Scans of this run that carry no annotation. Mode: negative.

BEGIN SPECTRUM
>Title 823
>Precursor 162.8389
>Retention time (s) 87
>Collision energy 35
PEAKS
	87.0082[331]
	105.9166[136]
	123.0534[185]
	162.8385[1000]
END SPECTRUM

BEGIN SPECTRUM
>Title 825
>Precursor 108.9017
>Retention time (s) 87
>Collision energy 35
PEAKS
	60.9384[899]
	66.9136[1000]
	89.0503[991]
	101.9986[853]
END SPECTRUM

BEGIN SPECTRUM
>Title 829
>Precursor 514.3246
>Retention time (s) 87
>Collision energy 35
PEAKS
	61.9880[1000]
	64.9167[32]
	68.0189[29]
	78.9587[417]
	92.9276[47]
	96.9692[42]
	108.9015[60]
	110.8985[50]
	134.0467[144]
	158.9241[44]
	339.0784[35]
	345.2125[36]
	347.8294[32]
	452.3317[64]
END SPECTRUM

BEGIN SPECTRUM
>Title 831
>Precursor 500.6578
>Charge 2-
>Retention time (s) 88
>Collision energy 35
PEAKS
	78.9587[1000]
	96.9692[47]
	100.0895[43]
	108.9015[77]
	110.8983[46]
	134.0467[341]
	158.9249[151]
	211.0011[94]
	272.9572[57]
	339.0782[118]
	346.0555[58]
	357.0879[110]
	382.5489[191]
	408.0108[69]
	500.6536[54]
	617.2443[63]
	866.2593[46]
	920.8018[50]
END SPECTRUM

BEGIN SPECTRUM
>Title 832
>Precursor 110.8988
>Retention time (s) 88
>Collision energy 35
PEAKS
	57.3049[824]
	78.9867[1000]
	85.7879[786]
	98.8513[773]
	103.1584[845]
END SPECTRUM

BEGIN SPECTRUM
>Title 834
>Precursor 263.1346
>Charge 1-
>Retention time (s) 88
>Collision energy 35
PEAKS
	61.0088[531]
	91.9226[432]
	108.9013[1000]
	176.1864[523]
	213.0907[461]
	231.9630[437]
END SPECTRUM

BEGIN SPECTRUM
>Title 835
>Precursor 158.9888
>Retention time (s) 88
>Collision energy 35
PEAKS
	59.0135[1000]
	60.0167[39]
	61.0176[53]
END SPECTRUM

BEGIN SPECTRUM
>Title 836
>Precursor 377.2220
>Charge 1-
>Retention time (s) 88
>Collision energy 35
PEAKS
	90.8838[580]
	108.9011[627]
	149.9887[1000]
	150.0090[718]
	245.1150[664]
	277.3298[646]
	333.3575[581]
	346.3175[705]
END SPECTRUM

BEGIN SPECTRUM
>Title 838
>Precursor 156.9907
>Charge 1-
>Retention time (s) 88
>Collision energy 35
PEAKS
	59.0135[1000]
END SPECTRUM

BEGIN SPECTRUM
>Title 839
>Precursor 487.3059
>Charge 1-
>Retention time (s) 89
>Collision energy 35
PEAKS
	59.0018[19]
	83.9973[18]
	108.9012[60]
	110.8983[35]
	116.9203[19]
	117.9105[19]
	147.0658[29]
	222.9025[18]
	272.3204[20]
	314.9966[20]
	350.0267[21]
	487.3051[1000]
END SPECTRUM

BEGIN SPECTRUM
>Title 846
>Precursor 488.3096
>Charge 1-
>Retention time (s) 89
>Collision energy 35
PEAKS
	50.0015[77]
	50.9287[82]
	62.9515[83]
	66.0669[81]
	92.9274[149]
	108.9013[239]
	124.9951[80]
	149.8813[96]
	196.9585[85]
	198.7629[84]
	488.3083[1000]
END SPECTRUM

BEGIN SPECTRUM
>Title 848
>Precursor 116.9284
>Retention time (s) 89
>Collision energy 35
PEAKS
	59.0134[371]
	71.0497[323]
	99.9254[1000]
	116.9281[672]
END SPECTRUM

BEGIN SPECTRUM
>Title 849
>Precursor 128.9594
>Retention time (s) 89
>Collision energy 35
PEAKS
	63.3374[932]
	99.6287[890]
	102.6306[938]
	105.0630[1000]
	119.9537[926]
END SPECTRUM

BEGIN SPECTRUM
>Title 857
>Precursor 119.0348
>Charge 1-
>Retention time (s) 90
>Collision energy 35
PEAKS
	59.0135[1000]
END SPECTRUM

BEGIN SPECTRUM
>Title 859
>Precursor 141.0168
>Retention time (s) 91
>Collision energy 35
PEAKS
	59.0135[1000]
END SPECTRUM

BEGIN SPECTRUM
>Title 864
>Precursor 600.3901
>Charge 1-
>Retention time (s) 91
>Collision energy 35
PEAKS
	55.0128[54]
	72.9228[57]
	83.9085[58]
	94.9246[84]
	108.9013[99]
	197.1901[59]
	218.0052[63]
	229.9646[64]
	417.8234[53]
	600.3894[1000]
END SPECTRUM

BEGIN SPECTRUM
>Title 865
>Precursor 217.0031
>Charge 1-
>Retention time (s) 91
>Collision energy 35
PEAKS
	59.0135[1000]
	96.9501[56]
	100.0569[55]
	174.9918[167]
END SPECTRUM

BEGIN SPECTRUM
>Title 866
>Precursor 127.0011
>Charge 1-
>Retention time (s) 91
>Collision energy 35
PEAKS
	54.4080[55]
	59.0135[1000]
	61.3040[61]
	62.5277[65]
	63.8193[65]
	66.7322[61]
	68.2150[69]
	83.0499[464]
	115.7560[64]
END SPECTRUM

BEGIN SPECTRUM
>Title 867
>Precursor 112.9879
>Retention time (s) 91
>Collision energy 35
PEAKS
	53.3855[353]
	56.2163[307]
	56.3868[293]
	68.9952[1000]
	88.9492[309]
	95.5876[340]
	100.5171[317]
END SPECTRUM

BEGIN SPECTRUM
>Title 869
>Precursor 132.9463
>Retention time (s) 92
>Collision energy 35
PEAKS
	59.0134[1000]
	75.0082[253]
	110.9228[221]
END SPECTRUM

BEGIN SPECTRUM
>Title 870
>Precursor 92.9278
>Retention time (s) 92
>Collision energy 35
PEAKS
	59.0133[808]
	63.4403[518]
	65.0139[1000]
	67.6961[561]
	85.0364[499]
END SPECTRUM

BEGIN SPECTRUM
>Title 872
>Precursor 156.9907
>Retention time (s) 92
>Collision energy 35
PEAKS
	59.0135[1000]
END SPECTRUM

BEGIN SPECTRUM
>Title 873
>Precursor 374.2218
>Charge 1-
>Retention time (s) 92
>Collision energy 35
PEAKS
	59.0135[306]
	92.9273[576]
	108.9015[428]
	207.1539[253]
	215.0036[245]
	232.1090[522]
	345.1260[299]
	351.9598[332]
	374.2205[1000]
END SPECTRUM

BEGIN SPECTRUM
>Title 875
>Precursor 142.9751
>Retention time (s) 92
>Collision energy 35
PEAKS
	59.0135[1000]
END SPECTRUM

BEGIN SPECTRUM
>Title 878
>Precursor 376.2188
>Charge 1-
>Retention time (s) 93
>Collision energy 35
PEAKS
	59.0134[772]
	92.9278[933]
	94.9244[1000]
	110.8984[972]
	118.9299[732]
	293.2639[750]
END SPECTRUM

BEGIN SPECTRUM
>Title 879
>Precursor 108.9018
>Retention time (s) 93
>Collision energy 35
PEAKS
	51.6516[812]
	56.9756[771]
	61.4863[793]
	72.9502[774]
	89.3499[1000]
	90.1757[877]
	99.3859[899]
	100.5518[780]
END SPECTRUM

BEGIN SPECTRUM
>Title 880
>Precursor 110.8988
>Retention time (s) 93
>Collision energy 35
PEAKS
	53.9988[968]
	65.0210[1000]
	86.0521[957]
	108.9091[954]
END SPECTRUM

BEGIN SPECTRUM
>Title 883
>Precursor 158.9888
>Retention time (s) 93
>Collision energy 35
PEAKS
	59.0135[1000]
	60.0167[31]
	61.0176[56]
END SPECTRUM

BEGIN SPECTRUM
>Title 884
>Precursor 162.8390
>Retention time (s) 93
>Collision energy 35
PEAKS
	51.9092[112]
	61.9879[204]
	75.1039[117]
	123.8524[111]
	159.1327[108]
	162.8384[1000]
END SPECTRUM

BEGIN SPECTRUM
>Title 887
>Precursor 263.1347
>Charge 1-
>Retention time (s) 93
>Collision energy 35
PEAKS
	91.0552[206]
	93.9971[205]
	102.1332[203]
	108.9017[1000]
	110.8985[417]
	125.9243[227]
	131.9711[237]
	137.8986[212]
	149.9869[259]
	222.7763[241]
END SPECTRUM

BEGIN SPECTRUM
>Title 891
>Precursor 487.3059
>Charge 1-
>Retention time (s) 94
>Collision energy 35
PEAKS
	51.9625[38]
	79.0577[33]
	92.9272[53]
	94.9245[34]
	108.9015[279]
	110.8987[226]
	110.9025[35]
	117.1258[40]
	193.2405[36]
	258.7638[43]
	487.3050[1000]
END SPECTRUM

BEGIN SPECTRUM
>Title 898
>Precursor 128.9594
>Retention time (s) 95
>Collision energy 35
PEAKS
	57.3542[798]
	65.2840[781]
	71.3841[925]
	78.2618[887]
	95.0880[876]
	101.1682[917]
	112.2758[1000]
	120.3145[932]
END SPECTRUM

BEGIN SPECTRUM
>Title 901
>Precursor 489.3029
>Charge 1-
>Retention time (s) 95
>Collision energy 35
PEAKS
	103.8566[115]
	108.9016[896]
	110.8987[689]
	112.8957[144]
	134.1514[106]
	222.1984[118]
	235.0997[105]
	258.7635[253]
	260.7611[126]
	272.2745[107]
	298.3426[97]
	332.6979[147]
	489.3023[1000]
END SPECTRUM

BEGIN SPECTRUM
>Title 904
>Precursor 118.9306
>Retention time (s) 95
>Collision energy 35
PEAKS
	59.0135[1000]
END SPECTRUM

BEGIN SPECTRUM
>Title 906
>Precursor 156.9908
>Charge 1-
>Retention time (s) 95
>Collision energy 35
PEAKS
	59.0135[1000]
END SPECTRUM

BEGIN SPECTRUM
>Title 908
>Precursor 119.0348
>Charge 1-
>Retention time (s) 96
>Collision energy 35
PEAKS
	59.0135[1000]
END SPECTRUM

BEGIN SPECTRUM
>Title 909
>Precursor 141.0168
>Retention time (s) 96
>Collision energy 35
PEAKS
	59.0135[1000]
END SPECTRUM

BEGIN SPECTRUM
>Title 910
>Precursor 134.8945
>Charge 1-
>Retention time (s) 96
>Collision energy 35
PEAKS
	59.0134[33]
	99.9254[400]
	104.1211[14]
	134.8942[1000]
END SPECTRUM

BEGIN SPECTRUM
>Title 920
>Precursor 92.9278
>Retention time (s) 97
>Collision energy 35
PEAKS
	50.8475[432]
	58.1748[420]
	59.0134[552]
	65.0141[741]
	66.7969[435]
	79.3459[349]
	90.7325[364]
	92.9275[1000]
END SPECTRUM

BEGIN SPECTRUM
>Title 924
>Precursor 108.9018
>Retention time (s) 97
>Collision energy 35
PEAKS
	55.0842[177]
	57.5006[167]
	64.7131[156]
	74.3948[165]
	94.6259[180]
	107.0382[161]
	108.9016[1000]
END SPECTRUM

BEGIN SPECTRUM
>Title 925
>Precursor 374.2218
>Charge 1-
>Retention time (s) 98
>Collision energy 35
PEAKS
	59.0134[678]
	75.0611[327]
	92.9275[788]
	109.9772[387]
	164.0571[1000]
	183.2203[334]
	201.9330[334]
	206.0495[307]
	210.1601[407]
	232.1087[408]
	263.2058[359]
	266.2614[310]
	312.8634[335]
	326.9565[376]
	374.2214[736]
END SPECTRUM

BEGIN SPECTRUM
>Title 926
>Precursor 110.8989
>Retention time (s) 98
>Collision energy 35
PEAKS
	82.9820[262]
	86.1037[304]
	110.8984[1000]
END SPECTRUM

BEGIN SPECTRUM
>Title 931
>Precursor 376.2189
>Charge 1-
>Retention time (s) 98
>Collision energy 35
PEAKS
	70.0585[731]
	150.0734[708]
	225.0910[847]
	300.3146[949]
	328.9995[787]
	330.1220[1000]
END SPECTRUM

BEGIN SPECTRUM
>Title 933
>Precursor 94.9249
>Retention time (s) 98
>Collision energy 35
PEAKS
	76.9692[234]
	79.9568[1000]
	94.9248[465]
END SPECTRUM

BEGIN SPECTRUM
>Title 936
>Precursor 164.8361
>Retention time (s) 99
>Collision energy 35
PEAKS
	57.0637[254]
	112.0714[224]
	116.9218[202]
	146.9839[242]
	149.0091[348]
	164.8372[1000]
END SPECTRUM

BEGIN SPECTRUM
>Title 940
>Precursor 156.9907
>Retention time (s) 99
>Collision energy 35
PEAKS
	59.0135[1000]
END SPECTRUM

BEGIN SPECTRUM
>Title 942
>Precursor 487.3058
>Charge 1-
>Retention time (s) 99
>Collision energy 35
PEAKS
	54.0811[81]
	76.0922[84]
	108.9015[206]
	110.8985[151]
	136.1762[90]
	238.2013[91]
	365.8333[103]
	459.3724[83]
	460.0340[119]
	487.3049[1000]
END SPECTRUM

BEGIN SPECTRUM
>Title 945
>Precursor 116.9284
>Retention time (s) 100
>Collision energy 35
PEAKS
	59.0134[271]
	76.0340[90]
	83.0300[80]
	99.9254[1000]
	116.9281[620]
END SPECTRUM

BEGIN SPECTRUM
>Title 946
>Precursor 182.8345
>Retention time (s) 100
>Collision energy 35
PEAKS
	96.9861[63]
	108.9016[1000]
	118.0338[46]
	125.0495[49]
	150.1215[50]
	178.0402[49]
END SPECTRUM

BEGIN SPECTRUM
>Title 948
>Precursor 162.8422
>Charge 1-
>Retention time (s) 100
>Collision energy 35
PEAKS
	57.0456[81]
	73.0623[95]
	97.0692[86]
	109.1427[99]
	110.1369[95]
	139.0066[82]
	162.8383[1000]
END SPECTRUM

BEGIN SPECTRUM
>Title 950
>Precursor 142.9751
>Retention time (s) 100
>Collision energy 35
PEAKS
	55.7827[52]
	58.1368[59]
	59.0135[1000]
	66.8697[62]
	119.1945[66]
	131.6174[59]
	139.5343[69]
END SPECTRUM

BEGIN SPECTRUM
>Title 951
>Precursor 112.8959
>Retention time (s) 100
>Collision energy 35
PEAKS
	68.9953[1000]
	91.5825[665]
	105.7099[729]
	112.8956[961]
END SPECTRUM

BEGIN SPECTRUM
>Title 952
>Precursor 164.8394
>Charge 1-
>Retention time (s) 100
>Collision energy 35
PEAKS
	56.7609[224]
	59.2769[231]
	60.6887[207]
	60.7542[210]
	67.3678[206]
	116.2157[246]
	164.8362[1000]
END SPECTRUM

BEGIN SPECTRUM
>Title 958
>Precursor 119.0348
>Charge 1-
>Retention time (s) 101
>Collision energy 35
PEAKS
	59.0135[1000]
END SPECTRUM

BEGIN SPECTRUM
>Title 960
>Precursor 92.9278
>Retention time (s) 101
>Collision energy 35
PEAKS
	59.0134[407]
	65.0141[509]
	77.9858[401]
	80.0752[295]
	92.9275[1000]
END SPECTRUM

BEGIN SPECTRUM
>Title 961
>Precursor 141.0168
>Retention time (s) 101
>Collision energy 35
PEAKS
	59.0135[1000]
	76.2482[21]
END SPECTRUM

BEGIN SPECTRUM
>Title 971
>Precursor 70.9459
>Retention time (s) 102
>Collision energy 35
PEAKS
	50.6488[1000]
	60.9771[891]
END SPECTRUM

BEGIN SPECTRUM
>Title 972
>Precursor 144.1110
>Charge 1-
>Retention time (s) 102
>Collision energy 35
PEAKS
	72.8904[534]
	98.8686[467]
	124.8587[583]
	144.1105[1000]
END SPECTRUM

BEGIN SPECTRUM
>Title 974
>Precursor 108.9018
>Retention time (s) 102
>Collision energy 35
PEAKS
	52.9063[185]
	54.4935[191]
	57.4644[206]
	66.2721[146]
	72.6770[172]
	75.6004[184]
	77.8085[171]
	78.3727[171]
	88.7690[158]
	93.2325[168]
	93.5160[201]
	108.9017[1000]
END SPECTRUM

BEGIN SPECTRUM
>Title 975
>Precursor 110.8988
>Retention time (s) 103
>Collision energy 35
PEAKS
	52.8942[163]
	53.2159[178]
	57.3269[173]
	77.1763[168]
	94.1734[192]
	96.1740[202]
	108.5735[167]
	109.2968[153]
	110.8987[1000]
END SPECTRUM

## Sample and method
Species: Vibrio cholerae
MS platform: Thermo Fusion Orbitrap
Strain: N16961 background
Material: bacterial cells
Method: hilic neg
Sample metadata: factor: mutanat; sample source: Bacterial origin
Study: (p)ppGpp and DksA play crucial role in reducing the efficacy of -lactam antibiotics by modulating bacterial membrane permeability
